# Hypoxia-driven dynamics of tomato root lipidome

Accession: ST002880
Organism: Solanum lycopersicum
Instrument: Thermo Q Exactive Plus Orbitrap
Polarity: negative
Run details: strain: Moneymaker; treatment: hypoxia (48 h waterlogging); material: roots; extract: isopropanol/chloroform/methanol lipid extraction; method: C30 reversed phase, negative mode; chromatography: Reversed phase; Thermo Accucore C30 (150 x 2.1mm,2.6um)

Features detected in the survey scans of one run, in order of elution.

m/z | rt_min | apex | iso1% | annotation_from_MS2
135.8936 | 0.83 | 1.4e6 | - |
199.0245 | 0.86 | 7.2e5 | - |
241.0120 | 0.89 | 3.1e7 | 8 |
269.0436 | 0.89 | 2.8e7 | 9 |
279.0723 | 0.89 | 1.5e7 | 12 |
219.0143 | 0.89 | 1.3e7 | 8 |
102.9554 | 0.89 | 1.3e7 | - |
251.0409 | 0.89 | 1.2e7 | 8 |
208.9854 | 0.89 | 1.1e7 | 6 |
319.0673 | 0.89 | 7.4e6 | 15 |
233.0665 | 0.89 | 5.5e6 | - |
345.0749 | 0.89 | 5.3e6 | 19 |
238.9316 | 0.89 | 5.1e6 | 4 |
104.9525 | 0.89 | 4.7e6 | - |
355.1038 | 0.89 | 4.5e6 | 21 |
173.0084 | 0.89 | 3.8e6 | 8 |
129.0181 | 0.89 | 3.6e6 | 5 |
170.9434 | 0.89 | 3.4e6 | - |
128.9584 | 0.89 | 3.4e6 | - |
142.9975 | 0.89 | 2.8e6 | 6 |
228.9027 | 0.89 | 2.5e6 | - |
191.0191 | 0.89 | 1.9e6 | - |
296.8905 | 0.89 | 1.9e6 | - |
230.8998 | 0.89 | 1.5e6 | - |
205.0349 | 0.89 | 1.5e6 | - |
129.0545 | 0.89 | 1.4e6 | - |
152.8827 | 0.89 | 1.3e6 | - |
439.1169 | 0.89 | 1.3e6 | 19 |
150.8856 | 0.89 | 1.1e6 | - |
172.9404 | 0.89 | 1.1e6 | - |
286.8617 | 0.89 | 1.1e6 | - |
288.8589 | 0.89 | 9.8e5 | - |
220.8708 | 0.89 | 9.5e5 | - |
449.1458 | 0.89 | 9.3e5 | 34 |
160.9145 | 0.89 | 9.1e5 | - |
491.1410 | 0.89 | 8.8e5 | 20 |
111.0074 | 0.89 | 8.6e5 | - |
131.0338 | 0.89 | 8.4e5 | - |
481.1122 | 0.89 | 8.3e5 | - |
407.1563 | 0.89 | 8.0e5 | - |
321.1459 | 0.89 | 7.8e5 | 19 |
254.9060 | 0.89 | 7.6e5 | - |
282.1138 | 0.89 | 7.6e5 | - |
268.8012 | 0.89 | 7.2e5 | - |
278.8299 | 0.89 | 7.2e5 | - |
180.9723 | 0.91 | 1.1e7 | - |
332.0593 | 0.91 | 5.3e6 | 16 |
306.9194 | 0.91 | 3.0e6 | - |
342.0880 | 0.91 | 2.9e6 | 14 | C12H16N5O5S-
226.9962 | 0.91 | 2.4e6 | - |
234.8591 | 0.91 | 2.3e6 | - |
236.8562 | 0.91 | 1.6e6 | - |
298.8876 | 0.91 | 1.5e6 | - |
212.8770 | 0.91 | 1.5e6 | - |
374.9068 | 0.91 | 1.4e6 | - |
308.9164 | 0.91 | 1.0e6 | - |
264.9347 | 0.91 | 9.9e5 | - |
214.8740 | 0.91 | 9.8e5 | - |
364.8779 | 0.91 | 9.3e5 | - |
348.0541 | 0.91 | 7.8e5 | - |
294.8151 | 0.91 | 7.5e5 | - |
154.9177 | 0.94 | 1.1e7 | - |
244.8881 | 0.94 | 3.6e6 | - |
156.9148 | 0.94 | 3.3e6 | - |
222.9058 | 0.94 | 2.1e6 | - |
176.8999 | 0.94 | 2.0e6 | - |
312.8759 | 0.94 | 1.8e6 | - |
246.8851 | 0.94 | 1.5e6 | - |
384.9356 | 0.94 | 9.9e5 | - |
302.8470 | 0.94 | 9.7e5 | - |
224.9029 | 0.94 | 7.9e5 | - |
248.9605 | 0.96 | 7.7e6 | 5 |
322.9045 | 0.96 | 3.2e6 | - |
316.9481 | 0.96 | 3.0e6 | 7 |
274.8684 | 0.96 | 1.9e6 | - |
296.8502 | 0.96 | 1.4e6 | - |
318.8321 | 0.96 | 1.3e6 | - |
390.8923 | 0.96 | 1.1e6 | - |
380.8634 | 0.96 | 9.2e5 | - |
276.8651 | 0.96 | 8.5e5 | - |
112.9843 | 0.99 | 9.8e7 | 2 |
164.9466 | 0.99 | 2.4e7 | 1 |
216.9091 | 0.99 | 1.5e7 | - |
186.9288 | 0.99 | 9.9e6 | - |
254.9170 | 0.99 | 8.1e6 | - |
232.9348 | 0.99 | 5.6e6 | - |
173.0811 | 0.99 | 4.1e6 | - |
260.8735 | 0.99 | 3.3e6 | - |
137.0233 | 0.99 | 3.2e6 | 8 |
238.8913 | 0.99 | 3.1e6 | - |
336.8592 | 0.99 | 2.3e6 | - |
284.8972 | 0.99 | 1.9e6 | - |
163.0239 | 0.99 | 1.8e6 | - |
328.8611 | 0.99 | 1.5e6 | - |
358.8412 | 0.99 | 1.4e6 | - |
218.9049 | 0.99 | 1.4e6 | - |
270.8912 | 0.99 | 1.2e6 | - |
159.0653 | 0.99 | 1.1e6 | - |
281.0458 | 0.99 | 1.0e6 | 15 |
180.9208 | 0.99 | 9.7e5 | - |
134.0460 | 0.99 | 8.9e5 | - |
130.9430 | 0.99 | 7.8e5 | - |
380.8230 | 0.99 | 7.7e5 | - |
396.8485 | 0.99 | 7.4e5 | - |
232.8833 | 0.99 | 7.2e5 | - |
121.0282 | 1.02 | 1.1e7 | 8 |
194.9269 | 1.02 | 1.1e7 | - |
429.1688 | 1.02 | 5.7e6 | 26 |
187.0969 | 1.02 | 2.1e6 | 9 |
347.0599 | 1.02 | 1.9e6 | 14 |
211.0972 | 1.02 | 1.7e6 | - |
179.0277 | 1.02 | 1.7e6 | - |
236.0927 | 1.02 | 1.7e6 | 13 |
171.1018 | 1.02 | 1.2e6 | - |
314.8775 | 1.02 | 1.1e6 | - |
205.0135 | 1.02 | 1.0e6 | - |
196.9227 | 1.02 | 1.0e6 | - |
153.8676 | 1.02 | 9.9e5 | - |
287.0024 | 1.02 | 9.6e5 | - |
242.1761 | 1.02 | 9.1e5 | - |
171.0654 | 1.02 | 8.6e5 | - |
201.1127 | 1.02 | 8.5e5 | - |
204.0172 | 1.02 | 8.1e5 | - |
131.0702 | 1.02 | 8.1e5 | - |
144.0444 | 1.02 | 8.0e5 | - |
145.0496 | 1.02 | 7.9e5 | - |
239.0925 | 1.02 | 7.4e5 | - |
151.0390 | 1.02 | 7.2e5 | - |
315.1276 | 1.04 | 1.5e7 | 16 |
219.1751 | 1.04 | 3.3e6 | 17 |
185.0812 | 1.04 | 2.9e6 | 11 |
481.2295 | 1.04 | 1.7e6 | 28 | C21H37O12-
241.0870 | 1.04 | 1.6e6 | 16 |
325.2023 | 1.04 | 1.3e6 | - | C18H29O5-
160.9346 | 1.04 | 1.2e6 | - |
145.0860 | 1.04 | 1.1e6 | - |
327.2180 | 1.04 | 1.1e6 | - |
307.1554 | 1.04 | 1.1e6 | 19 | C17H23O5-
297.1709 | 1.04 | 9.1e5 | - |
320.2234 | 1.04 | 8.3e5 | - |
221.0816 | 1.07 | 3.1e6 | 15 |
138.0185 | 1.07 | 2.1e6 | - |
329.2337 | 1.07 | 2.0e6 | 22 |
235.1702 | 1.07 | 1.9e6 | 15 | C15H23O2-
115.0751 | 1.07 | 1.8e6 | - |
483.2452 | 1.07 | 1.6e6 | - | C21H39O12-
169.0861 | 1.07 | 1.2e6 | - |
317.1608 | 1.07 | 1.2e6 | 17 |
159.1017 | 1.07 | 1.2e6 | - |
709.3269 | 1.09 | 1.6e6 | 38 |
701.3548 | 1.09 | 1.5e6 | 42 |
287.1503 | 1.09 | 8.3e5 | - |
439.1975 | 1.12 | 1.2e7 | 23 |
175.0239 | 1.12 | 1.1e7 | 6 |
507.1848 | 1.12 | 8.3e6 | 27 |
553.1749 | 1.12 | 3.9e6 | 40 |
259.8396 | 1.12 | 1.6e6 | - |
173.1175 | 1.12 | 1.5e6 | - |
196.8848 | 1.12 | 1.4e6 | - |
491.1597 | 1.12 | 1.2e6 | 27 |
227.1287 | 1.12 | 8.8e5 | - | C12H19O4-
199.0759 | 1.12 | 7.6e5 | - |
165.9781 | 1.12 | 7.4e5 | 11 |
253.1446 | 1.15 | 1.3e6 | 20 | C14H21O4-
193.0864 | 1.15 | 1.1e6 | - |
345.1557 | 1.15 | 8.9e5 | - |
216.8534 | 1.15 | 8.3e5 | - |
661.3597 | 1.15 | 7.6e5 | - |
293.1761 | 1.17 | 9.6e7 | 19 | C17H25O4-
267.1604 | 1.17 | 2.2e7 | 17 |
223.1336 | 1.17 | 8.9e6 | 16 |
407.1689 | 1.17 | 5.6e6 | 18 |
236.1053 | 1.17 | 4.7e6 | 15 |
309.2074 | 1.17 | 3.6e6 | 18 | C18H29O4-
187.1333 | 1.17 | 3.5e6 | 11 |
221.1543 | 1.17 | 3.3e6 | 13 |
251.1653 | 1.17 | 2.6e6 | 13 |
561.3436 | 1.17 | 2.5e6 | - |
339.1814 | 1.17 | 2.5e6 | 21 |
309.1710 | 1.17 | 2.0e6 | 20 |
220.1463 | 1.17 | 2.0e6 | - |
223.1700 | 1.17 | 2.0e6 | 13 |
687.3754 | 1.17 | 1.9e6 | - |
141.0909 | 1.17 | 1.8e6 | - |
393.1017 | 1.17 | 1.5e6 | - |
438.0989 | 1.17 | 1.4e6 | 22 |
393.1922 | 1.17 | 1.4e6 | 21 |
453.1588 | 1.17 | 1.4e6 | - |
681.2981 | 1.17 | 1.2e6 | 27 |
241.1444 | 1.17 | 1.1e6 | - |
331.1765 | 1.17 | 1.1e6 | 19 |
265.1480 | 1.20 | 7.0e7 | - |
239.1288 | 1.20 | 8.6e6 | 15 |
134.8935 | 1.20 | 6.1e6 | - |
311.2230 | 1.20 | 5.6e6 | 21 |
329.1609 | 1.20 | 5.3e6 | 17 |
267.1446 | 1.20 | 3.3e6 | - |
297.1532 | 1.20 | 2.1e6 | 22 |
195.8102 | 1.20 | 1.2e6 | - |
197.8073 | 1.20 | 1.2e6 | - |
